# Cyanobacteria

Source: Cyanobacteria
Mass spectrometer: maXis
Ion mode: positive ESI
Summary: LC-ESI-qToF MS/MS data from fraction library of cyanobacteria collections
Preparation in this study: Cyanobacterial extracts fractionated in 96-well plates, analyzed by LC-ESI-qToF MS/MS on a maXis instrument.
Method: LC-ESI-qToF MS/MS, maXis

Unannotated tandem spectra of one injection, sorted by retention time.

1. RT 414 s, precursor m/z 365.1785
  89.059;9
  89.968;9
  105.070;15
  109.101;9
  133.086;13
  135.114;8
  160.129;8
  179.143;10
  193.123;65
  199.133;22
  205.158;13
  211.108;9
  217.142;15
  263.200;46
  264.199;10
  286.310;19
  311.081;11
  322.199;9
  324.199;9
  324.694;11
  331.256;8
  333.200;11
  345.214;9
  347.260;100
  348.258;46
  357.730;9
  363.242;10
  363.310;22

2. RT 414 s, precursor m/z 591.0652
  105.072;16
  150.090;10
  184.960;50
  186.959;10
  208.939;10
  215.985;16
  216.839;10
  239.132;11
  290.182;10
  293.165;11
  313.271;11
  384.156;12
  387.249;50
  388.250;20
  416.219;12
  455.728;11
  510.228;11
  541.294;11
  562.786;10
  571.344;15
  572.403;10
  573.477;12
  582.323;10
  588.099;10
  588.244;14
  589.211;100
  589.408;12
  589.466;10

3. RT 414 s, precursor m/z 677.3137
  105.077;66
  145.064;78
  165.051;69
  173.155;66
  181.094;73
  193.117;66
  205.173;77
  261.079;92
  289.233;68
  292.185;70
  297.025;69
  315.158;68
  326.144;69
  362.283;69
  385.186;69
  410.261;72
  416.252;68
  425.663;76
  489.365;78
  505.336;74
  531.285;69
  563.726;70
  579.421;70
  607.233;77
  618.821;69
  637.373;100
  674.534;72
  675.396;68

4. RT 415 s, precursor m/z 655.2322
  108.062;51
  111.042;42
  150.091;40
  158.962;47
  171.098;40
  291.997;43
  301.165;43
  306.221;43
  313.271;40
  347.215;63
  351.220;41
  394.123;48
  425.292;49
  443.302;64
  449.218;48
  467.232;43
  523.232;100
  530.315;54
  620.402;43
  621.800;40
  635.402;43
  637.395;52
  638.351;44
  651.385;54
  652.445;41
  653.286;45
  653.418;53
  653.519;51

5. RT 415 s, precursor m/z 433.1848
  76.956;61
  104.058;56
  123.116;58
  135.080;57
  150.090;62
  158.075;58
  191.183;59
  239.106;56
  265.075;56
  265.957;56
  280.981;59
  283.063;61
  293.137;61
  308.101;56
  324.120;58
  335.263;56
  342.675;67
  345.325;58
  349.171;65
  374.956;67
  383.209;61
  391.244;57
  397.344;77
  412.182;65
  413.702;58
  427.253;67
  431.228;80
  431.357;100

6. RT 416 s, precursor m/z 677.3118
  133.105;61
  141.052;69
  145.098;76
  169.118;61
  174.094;70
  175.110;56
  180.101;66
  184.965;75
  191.136;84
  225.149;62
  271.139;63
  297.258;57
  306.295;64
  326.676;67
  329.184;60
  367.060;60
  384.695;57
  432.005;61
  438.740;60
  470.166;59
  505.694;66
  530.331;69
  531.290;62
  639.178;66
  655.629;67
  674.371;76
  674.444;78
  675.415;100

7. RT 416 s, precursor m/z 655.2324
  98.071;25
  107.050;29
  143.075;37
  207.165;26
  208.192;25
  243.138;28
  335.112;24
  336.686;25
  434.212;25
  437.230;31
  443.304;29
  461.320;22
  499.360;33
  523.235;24
  525.348;23
  608.651;23
  625.370;22
  635.389;28
  636.409;53
  637.402;26
  638.479;24
  640.452;32
  644.739;23
  651.432;32
  652.325;53
  653.173;22
  653.329;27
  653.417;100

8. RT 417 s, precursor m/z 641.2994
  157.086;27
  160.096;25
  181.060;32
  184.961;34
  192.095;27
  199.035;30
  236.074;36
  239.139;25
  244.095;28
  256.205;25
  303.702;30
  319.263;25
  322.156;33
  375.214;26
  445.216;28
  460.336;28
  463.270;27
  465.322;43
  479.401;67
  502.402;27
  514.260;27
  536.232;27
  544.432;41
  559.703;26
  571.178;25
  596.750;28
  638.423;31
  639.403;100

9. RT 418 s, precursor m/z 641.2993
  136.062;29
  166.124;30
  199.035;32
  199.150;29
  224.066;35
  268.074;39
  313.285;47
  317.186;32
  361.211;30
  385.142;44
  386.145;43
  399.808;34
  440.267;32
  460.200;33
  462.178;29
  479.402;31
  480.408;31
  497.310;31
  500.245;29
  526.265;32
  544.441;38
  560.335;33
  563.419;33
  638.373;32
  638.413;54
  638.474;68
  639.293;51
  639.405;100

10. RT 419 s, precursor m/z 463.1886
  105.073;24
  127.033;15
  154.053;15
  157.096;18
  192.131;14
  193.012;22
  202.090;14
  212.127;19
  232.129;18
  244.104;16
  252.072;14
  261.263;15
  286.179;14
  290.904;17
  306.110;15
  364.101;14
  374.152;16
  383.277;100
  384.277;22
  387.291;15
  405.290;24
  414.796;16
  421.210;15
  427.350;14
  429.214;16
  460.277;18
  461.254;15
  461.299;23

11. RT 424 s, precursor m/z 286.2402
  107.119;44
  111.118;44
  119.086;46
  141.163;40
  197.088;45
  197.133;45
  202.073;40
  206.118;48
  213.134;39
  242.149;37
  251.165;36
  262.180;43
  263.147;51
  266.255;47
  268.301;57
  269.300;43
  284.300;37
  284.328;100
  286.236;40

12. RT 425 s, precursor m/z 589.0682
  105.071;9
  109.067;8
  117.090;7
  121.064;13
  179.119;9
  186.959;15
  245.156;8
  308.098;8
  314.294;8
  321.252;24
  347.670;7
  367.228;8
  373.701;9
  387.251;100
  388.256;25
  389.758;7
  428.348;7
  433.280;7
  483.852;8
  511.340;8
  540.776;8
  564.611;8
  581.747;7
  586.377;8
  587.208;11
  587.339;8
  587.380;10
  587.441;12

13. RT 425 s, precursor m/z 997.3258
  95.084;55
  145.100;52
  160.121;66
  170.087;52
  172.110;52
  188.149;67
  198.982;58
  238.967;63
  241.079;58
  259.146;58
  267.097;69
  277.069;56
  343.198;100
  361.167;58
  363.182;70
  388.243;54
  403.262;53
  409.914;53
  428.942;55
  429.201;53
  467.290;65
  532.786;60
  621.304;66
  654.277;55
  925.516;54
  994.569;89
  995.460;74
  995.600;76

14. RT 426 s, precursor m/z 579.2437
  94.068;34
  121.108;31
  133.101;30
  143.068;30
  164.107;36
  169.108;31
  217.059;31
  253.270;34
  317.190;42
  385.358;36
  399.335;42
  401.709;39
  445.327;36
  451.258;32
  461.135;32
  488.239;31
  517.384;100
  524.404;33
  535.371;39
  535.408;42
  544.387;31
  576.372;46
  576.406;51
  576.882;45
  577.265;32
  577.319;34
  577.353;32
  577.391;40

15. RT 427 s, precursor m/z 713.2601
  183.071;37
  255.117;27
  274.218;27
  285.267;30
  299.159;32
  313.275;25
  333.215;28
  339.283;28
  358.853;25
  455.733;27
  460.738;27
  477.340;26
  482.312;26
  511.808;26
  554.312;26
  579.383;26
  597.426;37
  648.246;28
  690.877;26
  698.455;30
  704.242;31
  709.447;30
  710.328;100
  710.513;63
  711.277;26
  711.343;43
  711.423;44
  711.518;35

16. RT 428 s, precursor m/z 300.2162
  95.088;15
  105.073;13
  109.101;14
  121.102;14
  124.076;16
  151.150;14
  156.036;27
  160.121;14
  162.140;14
  179.156;15
  189.136;15
  211.036;14
  223.156;14
  230.151;17
  239.235;35
  249.160;14
  250.151;15
  258.142;16
  259.166;14
  269.180;14
  278.143;15
  280.164;31
  282.281;71
  283.264;100
  284.270;24
  287.149;14
  287.186;15
  298.175;17

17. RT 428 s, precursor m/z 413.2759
  105.075;18
  107.084;21
  109.100;17
  121.106;16
  124.034;18
  129.068;17
  131.090;34
  135.115;27
  137.132;16
  145.102;16
  148.126;19
  157.105;17
  159.117;37
  165.164;27
  173.138;27
  175.143;21
  177.125;28
  213.163;24
  241.191;32
  273.229;27
  297.293;16
  356.314;16
  362.667;16
  366.188;18
  395.368;100
  396.371;40
  397.375;16
  411.435;16

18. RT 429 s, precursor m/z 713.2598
  113.094;47
  129.073;58
  157.004;46
  166.068;54
  171.077;46
  184.960;48
  230.103;52
  273.191;48
  300.282;47
  307.253;49
  313.272;75
  353.273;48
  368.186;64
  381.726;54
  388.231;59
  397.338;50
  451.262;54
  515.353;52
  533.186;47
  533.373;49
  562.820;53
  677.287;51
  709.931;46
  710.327;100
  710.423;63
  711.329;51
  711.437;46
  711.535;57

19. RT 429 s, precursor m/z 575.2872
  145.104;10
  155.008;8
  159.118;14
  160.126;9
  186.955;11
  201.093;9
  203.175;12
  213.102;9
  213.981;10
  215.987;10
  243.100;11
  259.753;8
  263.167;8
  371.316;9
  395.367;21
  396.377;23
  413.229;8
  413.376;100
  414.379;31
  435.765;8
  445.326;8
  517.394;14
  531.215;8
  532.281;10
  534.363;8
  535.394;10
  573.179;11
  573.297;9

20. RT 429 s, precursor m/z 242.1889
  109.104;53
  112.959;49
  123.125;57
  125.098;49
  133.103;49
  142.018;49
  161.032;72
  162.972;100
  199.223;64
  202.124;88
  203.107;64
  228.154;72
  229.041;48
  232.855;59

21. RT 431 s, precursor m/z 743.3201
  129.050;49
  149.134;48
  154.071;53
  159.118;49
  161.061;58
  175.146;50
  189.169;50
  192.139;58
  219.169;49
  228.163;53
  263.051;50
  263.141;62
  381.221;58
  387.029;51
  399.328;50
  424.248;50
  493.331;49
  518.203;54
  544.271;48
  569.340;50
  577.250;72
  590.229;53
  599.496;55
  706.524;87
  708.431;60
  740.465;100
  741.485;97
  741.549;80

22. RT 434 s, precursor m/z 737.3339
  146.111;43
  169.129;25
  172.097;22
  242.187;22
  251.105;22
  296.190;22
  314.273;29
  335.180;22
  381.210;35
  432.256;26
  439.392;22
  447.253;24
  533.211;27
  551.226;37
  645.227;25
  687.535;35
  705.406;26
  707.505;100
  708.519;47
  711.550;22
  711.731;22
  734.310;24
  734.347;24
  734.436;23
  734.480;38
  735.336;35
  735.431;34
  735.502;55

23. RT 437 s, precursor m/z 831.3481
  124.902;12
  137.061;11
  161.118;11
  161.136;10
  201.124;11
  259.238;16
  287.228;10
  289.316;11
  301.093;12
  360.723;13
  364.687;10
  378.151;11
  421.152;11
  421.232;10
  462.251;16
  463.269;15
  533.312;12
  591.263;11
  591.318;10
  597.317;11
  735.353;10
  775.414;11
  813.547;10
  827.523;10
  828.518;29
  828.564;11
  829.352;12
  829.541;100

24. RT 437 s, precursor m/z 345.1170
  125.100;69
  131.048;63
  142.968;72
  145.046;74
  168.013;56
  181.106;51
  183.177;79
  185.010;59
  189.128;59
  206.131;63
  217.154;68
  253.284;50
  263.271;73
  268.163;63
  270.311;100
  277.275;54
  277.703;55
  294.159;50
  300.204;58
  317.709;54
  326.303;54
  333.195;56
  333.260;65
  336.702;56
  336.936;63
  342.238;55
  343.234;59
  343.299;55

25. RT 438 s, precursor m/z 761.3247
  144.053;2
  211.138;2
  250.160;2
  285.037;2
  307.171;2
  331.150;2
  335.203;2
  391.212;4
  392.212;2
  423.947;2
  475.332;2
  547.204;2
  549.208;2
  561.366;2
  563.391;4
  564.394;2
  603.421;2
  604.431;2
  605.433;2
  647.375;2
  721.478;2
  739.468;2
  741.479;5
  743.503;3
  757.486;15
  758.489;10
  759.501;100
  759.723;3

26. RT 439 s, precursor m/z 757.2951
  137.103;34
  141.095;34
  165.088;30
  186.957;36
  196.788;32
  215.983;40
  262.156;30
  291.990;35
  369.136;31
  369.212;31
  373.272;47
  391.215;93
  391.278;37
  602.413;30
  603.419;44
  647.378;33
  684.810;30
  708.376;30
  739.468;48
  741.494;100
  743.503;42
  753.452;38
  753.739;33
  754.452;32
  754.573;37
  755.338;35
  755.455;74
  755.464;70

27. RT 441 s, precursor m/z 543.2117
  127.166;61
  149.105;57
  158.104;62
  159.081;55
  194.112;54
  214.806;66
  239.172;61
  242.126;54
  252.231;58
  291.015;54
  291.157;56
  307.077;57
  359.217;56
  366.327;60
  380.233;75
  392.213;60
  428.742;58
  431.259;61
  435.863;67
  437.781;56
  462.194;55
  479.508;55
  527.320;57
  528.320;84
  528.434;91
  534.895;63
  538.297;67
  541.337;100

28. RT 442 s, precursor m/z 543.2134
  132.086;43
  147.083;40
  147.117;75
  153.132;51
  169.096;42
  184.965;56
  186.953;42
  198.983;47
  257.096;42
  291.195;49
  294.047;42
  295.195;76
  311.121;53
  316.204;45
  330.286;65
  347.240;42
  354.248;42
  358.267;42
  362.176;42
  381.293;47
  410.251;43
  461.269;45
  501.282;52
  507.490;47
  520.709;41
  527.429;41
  541.285;42
  541.348;100

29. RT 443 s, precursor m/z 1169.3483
  154.158;84
  185.108;84
  191.143;84
  211.207;73
  229.151;81
  234.188;81
  252.131;70
  278.185;83
  280.073;71
  294.143;81
  341.304;87
  384.147;79
  387.947;84
  419.159;94
  448.277;78
  522.181;86
  528.050;73
  557.182;76
  570.274;70
  585.188;87
  596.351;84
  599.440;79
  614.486;75
  657.500;100
  700.354;71
  897.096;86
  897.340;70
  976.415;75

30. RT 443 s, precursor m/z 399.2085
  120.099;55
  130.059;51
  168.093;47
  186.111;55
  189.079;47
  201.122;52
  207.112;54
  241.201;50
  251.148;49
  263.126;50
  267.167;49
  281.080;64
  283.189;57
  304.214;50
  306.011;49
  345.209;66
  349.206;68
  357.277;57
  366.754;53
  380.229;49
  380.734;48
  381.320;83
  383.327;49
  394.287;52
  396.353;74
  397.291;70
  397.350;49
  397.418;100

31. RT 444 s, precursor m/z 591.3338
  95.086;9
  109.104;7
  121.100;10
  122.070;9
  125.133;9
  137.133;7
  322.183;7
  330.290;8
  362.383;8
  387.256;10
  387.397;18
  388.412;9
  405.408;47
  406.412;24
  409.340;7
  417.152;7
  422.194;8
  423.421;18
  424.423;9
  441.433;23
  442.435;12
  459.442;100
  460.444;37
  572.386;11
  587.843;7
  588.267;10
  589.314;15
  589.434;19

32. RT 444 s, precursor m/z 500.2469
  105.070;15
  122.096;8
  131.087;9
  133.099;15
  157.090;9
  158.968;8
  171.089;8
  187.098;8
  215.144;8
  258.184;23
  259.187;8
  295.123;10
  315.274;8
  327.240;9
  332.324;11
  352.195;9
  354.239;24
  372.189;10
  372.252;100
  373.261;24
  374.263;11
  378.946;8
  379.225;9
  462.391;8
  474.659;8
  493.258;9
  497.260;9
  498.284;12

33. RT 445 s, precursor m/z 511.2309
  105.072;100
  170.070;62
  187.035;61
  231.171;66
  276.104;61
  299.202;60
  312.112;57
  314.193;57
  327.207;59
  332.183;57
  371.694;62
  373.238;59
  374.061;57
  398.292;57
  403.264;63
  409.740;59
  428.042;62
  432.235;67
  460.459;72
  462.044;67
  465.155;73
  466.413;59
  492.342;93
  500.707;60
  508.316;68
  508.438;72
  509.311;84
  509.345;82

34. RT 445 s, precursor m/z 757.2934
  143.088;42
  173.136;41
  186.959;46
  200.116;40
  391.210;85
  404.012;43
  475.304;55
  503.295;45
  539.780;41
  587.419;45
  603.420;42
  605.440;67
  606.453;52
  647.372;100
  649.393;52
  668.438;40
  703.523;49
  722.466;39
  723.484;40
  739.475;44
  741.487;99
  742.499;47
  743.503;40
  744.510;55
  747.755;41
  748.379;39
  753.466;40
  755.460;67

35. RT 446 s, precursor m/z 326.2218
  97.106;35
  105.069;38
  111.081;40
  121.111;32
  141.095;38
  150.135;35
  155.143;34
  163.044;38
  170.021;44
  220.135;34
  236.107;32
  247.168;34
  254.131;46
  265.255;36
  274.147;40
  277.190;36
  284.903;33
  286.310;72
  295.147;38
  308.215;35
  308.303;53
  309.279;100
  310.285;39
  317.187;36
  317.214;47
  317.709;35
  324.323;37
  324.685;39

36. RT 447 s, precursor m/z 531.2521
  106.072;60
  134.093;55
  156.076;55
  162.100;57
  179.056;59
  189.018;66
  193.122;100
  198.074;62
  199.146;55
  239.000;58
  255.207;55
  263.210;67
  277.256;69
  313.270;78
  320.685;56
  355.181;63
  380.303;60
  401.284;59
  401.344;55
  451.277;73
  453.135;62
  475.552;59
  505.295;55
  510.169;62
  523.333;58
  525.785;58
  529.327;70
  529.337;74

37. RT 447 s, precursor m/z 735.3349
  143.109;38
  151.065;46
  151.175;41
  166.082;39
  167.114;40
  184.956;82
  186.957;41
  195.106;38
  214.147;46
  217.054;39
  265.252;39
  303.066;43
  315.274;52
  317.158;41
  343.226;40
  370.671;43
  378.230;38
  444.178;39
  457.279;38
  510.228;40
  533.210;42
  696.353;46
  700.865;42
  701.487;47
  719.499;52
  726.499;40
  732.413;71
  733.416;100

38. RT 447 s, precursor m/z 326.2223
  117.075;43
  137.143;45
  157.102;66
  158.109;44
  165.167;40
  167.112;44
  191.179;38
  202.145;40
  215.203;39
  217.143;48
  217.251;46
  223.237;39
  227.086;38
  230.131;38
  238.136;54
  251.168;44
  266.257;70
  267.265;48
  286.307;100
  308.208;44
  308.264;39
  308.296;47
  308.687;45
  308.719;45
  309.280;52
  317.185;38
  323.221;38
  323.285;38

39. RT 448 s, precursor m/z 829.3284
  131.087;24
  135.117;22
  157.097;24
  173.137;26
  175.114;25
  177.086;22
  202.108;24
  268.999;26
  281.120;39
  334.006;24
  339.103;22
  339.216;25
  353.178;23
  357.737;23
  414.183;22
  418.235;25
  431.219;24
  433.246;23
  501.287;26
  669.463;25
  671.437;26
  761.518;24
  813.557;28
  825.508;23
  826.349;24
  826.482;37
  827.454;26
  827.523;100

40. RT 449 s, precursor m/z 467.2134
  109.114;51
  133.091;100
  137.049;50
  207.064;54
  229.121;50
  237.228;49
  253.146;50
  278.159;53
  293.066;58
  304.121;56
  313.182;57
  342.232;50
  350.252;49
  358.196;50
  393.696;49
  410.152;59
  411.330;61
  416.146;51
  424.776;53
  427.224;52
  445.841;55
  447.318;74
  458.246;50
  463.261;57
  464.182;50
  464.311;75
  465.320;80
  465.441;51

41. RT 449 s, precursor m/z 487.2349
  129.094;37
  135.070;39
  160.115;39
  163.047;42
  164.111;36
  180.030;40
  184.961;60
  187.029;50
  201.156;38
  211.023;36
  242.164;36
  260.249;36
  289.019;50
  317.196;36
  319.098;39
  353.205;42
  357.297;37
  360.380;37
  362.270;100
  363.267;39
  365.164;38
  379.703;45
  401.178;40
  422.221;40
  441.355;36
  470.375;40
  475.757;52
  485.307;47

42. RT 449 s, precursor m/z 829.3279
  161.096;15
  179.184;18
  186.959;15
  215.995;17
  231.062;14
  303.119;14
  313.284;20
  337.054;15
  343.101;16
  358.242;14
  371.258;14
  416.885;14
  429.205;16
  441.804;14
  471.327;14
  508.441;15
  559.765;15
  607.282;15
  629.391;15
  646.980;15
  650.463;15
  688.379;16
  700.487;22
  717.352;15
  809.903;15
  826.459;14
  827.209;15
  827.526;100

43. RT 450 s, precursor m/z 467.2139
  91.055;37
  95.085;37
  135.063;37
  137.101;37
  165.088;43
  176.073;41
  193.104;40
  201.100;44
  202.049;40
  202.094;39
  225.174;40
  251.174;44
  255.307;38
  271.184;43
  277.124;42
  297.244;38
  307.050;37
  342.660;38
  405.987;43
  430.170;38
  433.305;58
  447.309;96
  448.313;41
  464.308;52
  464.376;40
  465.245;44
  465.317;100
  465.375;66

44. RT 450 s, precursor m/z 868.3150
  107.087;36
  107.117;37
  109.071;48
  147.081;39
  151.076;37
  161.063;37
  161.101;37
  163.120;39
  185.046;40
  219.092;45
  234.146;37
  243.032;38
  283.146;95
  313.273;61
  315.193;37
  327.237;38
  355.122;44
  377.132;48
  380.208;52
  396.243;40
  531.294;42
  675.385;97
  687.299;42
  722.481;47
  724.477;42
  864.499;44
  865.524;100
  866.539;75

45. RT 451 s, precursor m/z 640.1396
  95.091;10
  136.054;10
  147.115;12
  148.133;9
  168.139;100
  200.955;21
  214.979;10
  228.988;17
  230.985;24
  259.181;10
  314.300;10
  350.072;11
  351.078;9
  352.072;28
  396.120;43
  398.115;41
  399.116;15
  401.223;23
  405.418;14
  444.230;11
  552.229;10
  561.447;10
  569.273;11
  582.266;9
  632.781;13
  637.397;43
  638.303;40
  638.385;12

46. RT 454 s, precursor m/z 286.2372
  98.097;48
  141.017;38
  141.053;42
  142.031;34
  145.116;34
  170.995;42
  175.108;37
  178.232;35
  182.938;32
  208.998;34
  212.236;32
  218.123;39
  233.127;33
  243.199;42
  267.132;33
  268.298;32
  283.243;35
  284.235;34
  284.299;30
  284.339;100

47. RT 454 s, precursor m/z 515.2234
  107.047;65
  114.054;58
  137.133;62
  145.102;100
  155.086;61
  167.076;62
  173.115;62
  229.130;67
  234.106;65
  235.100;63
  287.155;62
  289.138;83
  290.995;59
  298.143;62
  302.258;62
  304.999;65
  323.253;64
  357.297;62
  359.203;59
  366.221;70
  393.735;69
  415.288;70
  435.797;62
  453.716;61
  504.348;82
  513.304;89
  513.342;74
  513.390;73

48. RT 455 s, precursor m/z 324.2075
  137.064;3
  171.118;3
  200.141;3
  226.973;3
  240.186;3
  242.297;3
  255.291;3
  260.146;3
  264.263;4
  265.267;4
  275.166;3
  276.121;3
  277.182;7
  277.224;5
  277.273;3
  278.183;3
  282.279;100
  283.283;13
  285.288;3
  286.201;3
  299.275;3
  300.290;15
  301.295;4
  302.146;3
  308.705;3
  310.275;20
  311.276;8
  322.271;5

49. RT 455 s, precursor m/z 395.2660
  95.087;34
  96.089;20
  97.102;22
  133.101;49
  142.075;20
  145.101;100
  147.121;30
  148.077;20
  157.103;27
  159.121;53
  161.128;41
  173.131;25
  195.126;21
  199.146;20
  200.161;21
  217.194;23
  227.175;27
  241.189;31
  267.177;20
  282.172;20
  283.236;23
  336.170;23
  355.152;22
  377.326;33
  378.272;41
  393.203;22
  393.250;35
  393.304;20

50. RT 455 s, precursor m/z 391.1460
  107.004;51
  144.120;48
  145.102;48
  149.052;57
  167.040;46
  167.070;47
  168.039;45
  169.114;74
  173.133;46
  176.956;48
  195.126;57
  240.161;47
  241.202;56
  254.115;50
  273.155;62
  275.018;48
  282.165;49
  288.267;53
  289.104;63
  311.684;52
  316.095;49
  318.232;48
  370.766;59
  371.271;49
  377.330;66
  388.250;50
  389.191;50
  389.254;100

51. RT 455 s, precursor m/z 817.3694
  139.084;19
  157.100;24
  158.149;20
  170.110;18
  191.157;20
  214.115;22
  259.159;18
  265.100;22
  274.039;20
  313.271;42
  314.272;23
  331.212;20
  389.254;22
  397.290;66
  467.795;19
  470.765;19
  475.305;25
  475.337;21
  655.415;19
  659.434;19
  709.454;20
  813.478;25
  813.531;23
  814.357;19
  814.523;34
  814.545;54
  815.491;41
  815.564;100
